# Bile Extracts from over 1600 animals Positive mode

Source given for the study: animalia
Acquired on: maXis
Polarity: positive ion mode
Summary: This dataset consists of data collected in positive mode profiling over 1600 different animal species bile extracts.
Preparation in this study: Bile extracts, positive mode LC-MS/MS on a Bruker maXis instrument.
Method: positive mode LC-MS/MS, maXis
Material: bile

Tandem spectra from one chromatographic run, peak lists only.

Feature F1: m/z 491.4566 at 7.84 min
491.456 100
459.417 30
458.403 30
178.103 18
489.474 14
177.059 10
488.501 8
460.435 6
377.394 6
458.335 6

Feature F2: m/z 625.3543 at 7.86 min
622.031 100
625.356 51
623.031 31
540.008 23
296.295 19
623.464 19
622.621 16
623.555 11
623.623 10
297.298 7

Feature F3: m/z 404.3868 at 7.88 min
386.375 100
387.380 25
388.381 5
386.301 4
387.319 3

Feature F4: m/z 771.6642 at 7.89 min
397.325 100
184.075 42
398.331 23
146.986 3
399.331 3

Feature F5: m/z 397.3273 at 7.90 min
397.330 100
115.057 11
381.316 11
395.333 9
132.105 9
203.145 7
227.146 6
395.273 5
239.148 5
121.108 5

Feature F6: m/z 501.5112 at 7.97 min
501.512 100
499.489 4
499.378 4
499.344 3
499.434 2
498.355 2
264.266 2
158.068 1
149.079 1
498.502 1

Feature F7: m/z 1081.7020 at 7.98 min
204.089 100
536.504 27
186.078 24
518.494 14
366.138 13
264.268 12
537.506 12
205.093 11
519.492 6
265.278 5

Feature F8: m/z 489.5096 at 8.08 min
489.510 100
457.447 11
179.145 8
458.405 8
165.131 5
487.494 5
458.441 4
191.083 4
178.105 4
459.408 4

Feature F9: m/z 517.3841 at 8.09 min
517.383 100
515.527 57
470.397 6
164.111 5
452.385 4
192.107 3
515.408 3
501.512 3
191.095 3
515.365 3

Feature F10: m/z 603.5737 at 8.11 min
603.580 100
321.326 35
601.560 17
320.298 10
322.329 9
601.493 8
486.506 6
600.507 5
173.138 4
600.571 4

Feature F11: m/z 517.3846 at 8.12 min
517.383 100
515.527 32
470.398 10
164.112 7
452.385 7
192.104 6
191.100 5
162.095 4
163.100 3
515.396 3

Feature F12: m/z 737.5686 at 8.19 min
184.076 100
413.264 80
414.266 17
185.078 11
301.140 9

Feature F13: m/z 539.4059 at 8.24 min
539.405 100
282.277 22
300.291 18
284.291 10
537.387 5
264.265 4
377.294 4
378.292 4
256.265 4
283.283 4

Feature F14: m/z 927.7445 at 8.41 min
485.360 100
486.359 32
465.360 13
466.367 5
487.359 5

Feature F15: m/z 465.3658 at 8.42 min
465.364 100
139.080 43
463.332 18
463.359 18
444.346 13
368.355 12
445.357 12
177.093 11
444.372 10
381.308 10

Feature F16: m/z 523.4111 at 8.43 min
523.409 100
264.267 7
505.384 7
521.383 7
485.357 5
506.404 4
252.266 4
282.284 4
520.458 3
521.565 2

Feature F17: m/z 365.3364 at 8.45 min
130.069 100
363.347 41
365.333 35
345.331 31
363.309 28
109.108 27
144.078 15
363.254 15
97.108 12
157.101 12

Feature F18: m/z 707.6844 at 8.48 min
365.336 100
184.075 32
366.340 22
705.512 10
365.259 5
367.327 4
393.387 3
185.079 3

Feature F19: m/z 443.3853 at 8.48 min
235.170 100
189.167 31
147.121 13
236.170 13
443.386 11
133.105 5
190.170 5
119.089 4
161.137 4
441.301 3

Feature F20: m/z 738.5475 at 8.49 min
738.548 100
184.075 19
185.078 3
735.554 2
484.323 2
736.565 2
735.615 2
736.524 1
146.985 1
576.496 1

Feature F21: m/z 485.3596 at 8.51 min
201.104 100
485.360 90
264.268 90
467.398 85
468.402 29
265.269 25
202.109 19
282.277 12
252.271 11
483.335 8

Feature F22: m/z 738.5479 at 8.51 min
738.549 100
184.076 25
185.077 5
395.352 5
735.573 3
146.985 3
396.348 2
736.634 2
736.509 2
735.468 1

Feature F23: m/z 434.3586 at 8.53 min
434.357 100
431.434 16
414.410 11
432.436 11
432.392 8
432.352 8
376.299 6
416.382 5
416.339 5
143.078 4

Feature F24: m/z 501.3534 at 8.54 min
501.351 100
499.501 7
498.389 5
486.435 4
499.423 4
498.495 4
499.334 4
499.372 3
204.106 2
451.328 2

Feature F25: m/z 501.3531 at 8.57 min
501.352 100
498.396 9
499.375 6
499.500 5
498.503 4
483.400 3
486.445 2
451.367 2
452.366 2
165.072 2

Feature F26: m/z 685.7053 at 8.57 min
325.344 100
326.347 30
111.125 17
683.471 15
97.106 14
508.500 9
184.077 9
682.584 8
264.267 8
682.502 7

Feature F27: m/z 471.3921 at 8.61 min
453.382 100
187.089 38
454.385 33
471.390 33
188.096 16
455.392 6
189.102 4

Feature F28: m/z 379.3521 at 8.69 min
377.386 100
171.097 70
377.340 45
360.357 39
379.356 39
184.078 30
171.074 27
350.348 26
185.113 24
333.330 23

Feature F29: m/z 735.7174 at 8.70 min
379.352 100
184.075 84
380.355 26
185.080 10
381.358 4
733.546 3

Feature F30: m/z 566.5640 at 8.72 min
566.563 100
564.547 2
282.278 1
300.289 1
